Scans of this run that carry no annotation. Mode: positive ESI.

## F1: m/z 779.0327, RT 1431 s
596.636 <100.0> 440.932 <64.6> 86.115 <51.6> 545.939 <44.7> 183.937 <41.6> 609.211 <39.6> 517.803 <39.6> 428.671 <35.8> 357.103 <35.0> 354.784 <29.9> 479.172 <27.6> 555.996 <26.4> 529.704 <26.3> 358.685 <24.3> 718.754 <23.9> 429.797 <22.0> 693.294 <18.9> 430.101 <18.4> 595.894 <18.3> 301.015 <17.9> 513.828 <17.6> 184.813 <17.4> 373.127 <17.2> 298.710 <16.7> 508.157 <16.5> 538.092 <16.4> 529.273 <16.3> 104.113 <16.2> 250.103 <15.9> 761.338 <15.5> 425.225 <15.2> 443.748 <14.9> 526.617 <14.8> 511.841 <14.4> 147.034 <14.3> 689.690 <14.3>

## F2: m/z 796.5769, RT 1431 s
184.045 <100.0> 185.017 <17.8> 86.080 <7.7> 616.371 <4.4> 300.232 <4.2> 229.847 <3.7> 284.915 <3.4> 163.134 <3.0>

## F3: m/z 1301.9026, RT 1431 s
184.068 <100.0> 185.088 <20.0> 497.609 <15.0> 104.075 <13.2> 496.383 <4.9> 124.913 <3.9> 673.188 <3.1>

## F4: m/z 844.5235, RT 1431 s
184.103 <100.0> 86.011 <35.2> 787.479 <28.1> 265.235 <22.9> 162.848 <19.1> 264.091 <15.0> 164.963 <12.9> 266.214 <9.3> 663.377 <8.1> 663.691 <6.8> 505.578 <5.0> 184.826 <4.3> 87.034 <4.2> 282.226 <3.8> 625.764 <3.8> 786.578 <3.6> 163.999 <3.4> 239.044 <3.2> 104.103 <3.1> 290.934 <3.1>

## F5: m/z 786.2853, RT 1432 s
184.093 <100.0> 185.091 <22.8> 186.060 <22.8> 187.024 <4.6> 265.248 <3.3>

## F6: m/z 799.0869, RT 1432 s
183.971 <100.0> 347.248 <25.4> 616.528 <15.4> 503.739 <14.2> 267.862 <13.7> 645.468 <13.0> 455.273 <12.7> 124.828 <11.2> 354.920 <11.2> 480.554 <11.1> 135.059 <10.7> 581.613 <10.1> 333.053 <9.9> 86.060 <9.7> 767.433 <9.5> 415.102 <9.3> 366.731 <9.0> 615.284 <9.0> 740.475 <8.9> 506.892 <8.8> 230.050 <8.5> 259.033 <7.8> 551.500 <7.5> 276.254 <7.4> 342.294 <7.2> 661.140 <7.0> 599.673 <7.0> 285.696 <6.8> 388.298 <6.1> 285.252 <6.0> 732.445 <6.0> 318.137 <5.7> 190.116 <5.6> 478.341 <5.4> 675.139 <5.3> 527.232 <5.0>

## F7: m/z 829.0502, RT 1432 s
646.541 <100.0> 770.518 <27.7> 645.525 <25.2> 146.925 <22.8> 624.524 <12.1> 86.086 <11.6> 623.621 <3.7> 769.386 <3.2>

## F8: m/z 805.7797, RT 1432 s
184.065 <100.0> 185.037 <13.9> 88.861 <12.5> 99.954 <6.5> 496.387 <5.2> 182.903 <5.1> 86.959 <4.8> 126.156 <3.9> 478.350 <3.0>

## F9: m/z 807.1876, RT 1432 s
184.099 <100.0> 183.778 <69.6> 86.934 <55.4> 87.961 <35.5> 497.357 <4.4> 496.379 <3.4> 88.957 <3.1>

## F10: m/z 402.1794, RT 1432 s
226.017 <100.0> 99.069 <97.8> 296.060 <85.5> 224.991 <83.8> 240.029 <75.0> 222.126 <47.6> 239.093 <44.4> 300.052 <36.1> 221.133 <34.4> 166.994 <30.4> 100.070 <30.3> 149.011 <29.2> 295.102 <27.6> 314.010 <24.0> 171.122 <22.2> 299.010 <19.7> 227.983 <17.4> 226.971 <17.2> 90.961 <16.3> 73.007 <13.1> 184.999 <12.8> 156.934 <12.4> 128.940 <11.7> 150.007 <10.4> 313.112 <7.6> 347.141 <6.5> 167.882 <4.9> 95.097 <4.1> 83.048 <4.0> 270.148 <3.9> 57.033 <3.9> 282.284 <3.8> 229.954 <3.3>

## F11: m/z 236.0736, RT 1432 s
219.019 <100.0> 140.909 <47.3> 57.013 <44.1> 95.039 <42.4> 180.051 <36.8> 179.132 <19.7> 58.009 <18.0> 77.036 <11.3> 105.010 <11.0> 104.059 <10.7> 102.059 <8.4> 175.961 <6.8> 59.051 <6.5> 44.959 <5.0> 109.066 <4.9> 88.962 <4.5> 133.122 <4.4> 111.090 <4.3> 96.121 <4.2> 163.115 <3.9> 218.014 <3.7> 158.928 <3.6> 55.960 <3.2> 107.099 <3.1> 74.031 <3.1> 134.107 <3.0>

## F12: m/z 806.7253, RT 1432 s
183.098 <100.0> 87.906 <62.2> 185.897 <31.9> 497.385 <30.8> 496.400 <24.8> 95.973 <20.0> 98.938 <19.2> 624.590 <18.9> 551.378 <18.8> 479.347 <17.9> 478.329 <15.6> 104.921 <13.3> 126.135 <10.4> 550.374 <8.6> 100.985 <8.5> 569.357 <4.3> 101.948 <3.2>

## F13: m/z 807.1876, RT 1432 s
184.160 <100.0> 184.954 <46.8> 185.995 <17.9> 86.363 <11.6> 125.346 <4.8>

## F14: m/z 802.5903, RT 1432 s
184.066 <100.0> 620.583 <16.2> 85.979 <10.1> 185.015 <8.9> 146.922 <3.9> 619.571 <3.8>

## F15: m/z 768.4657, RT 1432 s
645.609 <100.0> 146.995 <26.5> 184.016 <14.8> 623.631 <12.3>

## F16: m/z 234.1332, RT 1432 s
155.010 <100.0> 217.176 <96.6> 173.007 <87.8> 110.987 <57.3> 129.054 <23.1> 55.057 <18.7> 199.057 <17.6> 83.054 <15.5> 101.006 <14.7> 44.933 <14.6> 117.046 <12.2> 205.905 <10.3> 70.995 <9.8> 109.111 <8.9> 89.051 <7.9> 122.045 <6.8> 56.932 <6.3> 192.059 <6.1> 164.200 <5.6> 215.877 <5.4> 159.022 <5.1> 85.002 <5.0> 93.052 <4.9> 216.254 <3.7>

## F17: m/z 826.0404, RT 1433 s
478.464 <100.0> 184.004 <93.9> 550.371 <47.8> 624.524 <40.2> 572.211 <23.6> 459.298 <23.1> 653.150 <22.1> 766.878 <21.3> 702.019 <20.9> 571.829 <20.1> 697.862 <18.7> 661.950 <18.2> 726.506 <17.6> 786.710 <17.4> 477.954 <16.7> 740.940 <16.6> 551.284 <15.8> 419.167 <15.5> 543.149 <14.6> 461.438 <14.0> 124.959 <13.6> 479.098 <12.4> 295.883 <12.1> 367.677 <11.8> 487.741 <11.2> 401.947 <11.1> 804.119 <10.2> 130.987 <10.0> 625.288 <9.7> 535.731 <9.6> 402.286 <8.1> 550.058 <8.0> 367.052 <7.8> 376.197 <7.6> 557.644 <7.6> 572.557 <7.2>

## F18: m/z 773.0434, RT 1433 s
184.035 <100.0> 185.068 <30.3> 239.103 <20.1> 186.085 <18.1> 221.176 <13.4> 240.204 <10.4> 299.048 <9.0> 225.070 <9.0> 295.223 <8.4> 148.975 <7.8> 268.107 <6.5> 385.124 <6.2> 222.110 <5.8> 385.440 <5.4> 490.213 <5.3> 124.920 <5.1> 389.091 <5.0> 269.203 <4.8> 86.065 <4.6> 225.919 <4.4> 576.110 <3.9> 723.849 <3.5> 490.952 <3.3> 489.713 <3.3> 73.045 <3.2> 256.138 <3.1> 603.806 <3.1>

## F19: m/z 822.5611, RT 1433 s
184.111 <100.0> 86.042 <35.0> 185.062 <10.5> 86.974 <9.7> 130.068 <7.2> 478.378 <5.9> 198.150 <5.1> 125.007 <5.0> 69.972 <4.4> 639.588 <3.6> 162.997 <3.2>

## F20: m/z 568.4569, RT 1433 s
184.048 <100.0> 368.416 <20.2> 104.106 <8.9> 86.056 <4.1> 123.119 <4.0>

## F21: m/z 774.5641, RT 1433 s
184.083 <100.0> 185.037 <14.1> 186.068 <11.5> 774.553 <5.5> 386.362 <5.1> 85.992 <3.3>

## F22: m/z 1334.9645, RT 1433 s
184.072 <100.0> 185.103 <20.7> 529.282 <10.6> 634.846 <6.5> 124.999 <6.1> 394.087 <6.0> 529.600 <5.3> 807.712 <5.3> 530.213 <4.7>

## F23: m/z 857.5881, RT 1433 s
184.046 <100.0> 674.532 <26.3> 184.979 <10.8> 283.064 <8.2> 673.538 <5.9> 282.697 <5.5> 575.423 <4.2> 798.599 <4.0> 146.946 <3.7> 645.565 <3.7> 672.415 <3.7>

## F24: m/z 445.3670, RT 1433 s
203.189 <100.0> 358.941 <98.0> 204.146 <48.7> 149.023 <27.6> 73.059 <25.9> 185.108 <23.3> 139.111 <19.3> 91.067 <19.0> 340.985 <18.8> 389.222 <17.8> 167.018 <17.4> 186.079 <16.4> 71.029 <15.7> 57.030 <11.5> 121.087 <8.2> 333.097 <7.2> 225.038 <7.0> 343.049 <6.8> 140.140 <6.6> 223.070 <5.7> 239.026 <5.2> 221.152 <4.9> 325.070 <4.2> 240.876 <3.8> 95.039 <3.8> 429.130 <3.6> 324.720 <3.6> 69.070 <3.4> 151.064 <3.2> 289.295 <3.2> 177.055 <3.1> 165.015 <3.1>

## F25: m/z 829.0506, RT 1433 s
648.539 <100.0> 184.036 <67.1> 647.435 <35.8> 86.020 <30.5> 147.002 <24.7> 646.619 <22.5> 772.313 <21.3> 772.623 <17.9> 571.525 <15.7> 184.998 <14.5> 626.565 <12.3> 649.303 <9.9> 515.994 <7.6> 489.956 <7.2> 609.093 <7.2> 120.955 <7.0> 240.196 <6.6> 385.196 <6.4> 645.603 <4.9> 513.283 <4.8> 291.212 <4.7> 186.789 <4.7> 123.062 <4.6> 110.097 <4.4> 151.171 <4.3> 327.175 <4.2> 575.307 <4.1> 168.898 <3.7> 572.213 <3.6> 283.321 <3.6> 183.091 <3.6> 354.064 <3.5> 546.083 <3.5> 148.825 <3.5> 760.895 <3.4> 807.736 <3.4>

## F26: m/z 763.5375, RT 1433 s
184.170 <100.0> 195.016 <33.2> 763.527 <18.2> 185.082 <14.8> 569.590 <13.2> 163.968 <11.2> 704.419 <9.9> 580.563 <6.9> 574.606 <5.7> 441.279 <5.1> 639.378 <5.1> 490.169 <4.9> 720.477 <4.4> 591.644 <4.0> 360.020 <3.5> 147.021 <3.2> 573.744 <3.1> 622.712 <3.1>

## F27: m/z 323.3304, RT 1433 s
71.075 <100.0> 95.118 <24.0> 81.015 <23.6> 57.052 <23.1> 83.111 <18.9> 84.995 <15.9> 109.148 <14.4> 305.159 <11.2> 107.091 <9.7> 67.040 <9.6> 54.991 <9.3> 197.185 <8.6> 99.039 <8.5> 226.849 <7.9> 126.955 <7.3> 263.326 <5.7> 287.011 <5.4> 124.992 <5.1> 112.961 <5.0> 58.933 <5.0> 111.019 <4.8> 277.318 <4.8> 179.121 <4.6> 147.051 <4.5> 193.165 <4.5> 161.136 <4.4> 120.912 <4.3> 170.981 <4.3> 207.106 <4.2> 163.063 <4.0> 132.997 <4.0> 141.126 <3.8> 144.977 <3.6> 203.215 <3.5> 221.222 <3.4> 93.125 <3.3>

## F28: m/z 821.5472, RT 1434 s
86.077 <100.0> 183.993 <94.3> 130.045 <14.2> 185.044 <13.4> 87.030 <10.4> 546.053 <10.2> 83.995 <6.3> 71.031 <6.2> 522.124 <5.6> 97.020 <4.9> 111.981 <4.5> 762.514 <4.4> 265.145 <4.2> 770.434 <3.8> 590.128 <3.6> 697.737 <3.2>

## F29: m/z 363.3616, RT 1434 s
149.019 <100.0> 57.014 <64.4> 251.060 <43.6> 307.036 <21.9> 97.116 <15.3> 345.219 <15.2> 95.080 <14.0> 83.037 <11.6> 71.049 <10.0> 85.042 <9.7> 89.015 <8.2> 69.002 <7.2> 181.181 <6.8> 122.959 <6.1> 99.135 <5.9> 107.063 <5.8> 209.219 <5.6> 166.999 <4.7> 163.029 <4.7> 202.084 <4.3> 109.104 <4.1> 203.132 <4.0> 84.027 <3.8> 143.008 <3.6> 121.059 <3.4> 250.173 <3.3> 93.061 <3.2> 194.976 <3.2> 345.689 <3.1>

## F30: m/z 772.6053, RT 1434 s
184.096 <100.0> 185.067 <28.3> 186.067 <10.5> 385.313 <5.8> 86.093 <4.6>

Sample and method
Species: Homo sapiens
MS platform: Orbitrap Eclipse
Run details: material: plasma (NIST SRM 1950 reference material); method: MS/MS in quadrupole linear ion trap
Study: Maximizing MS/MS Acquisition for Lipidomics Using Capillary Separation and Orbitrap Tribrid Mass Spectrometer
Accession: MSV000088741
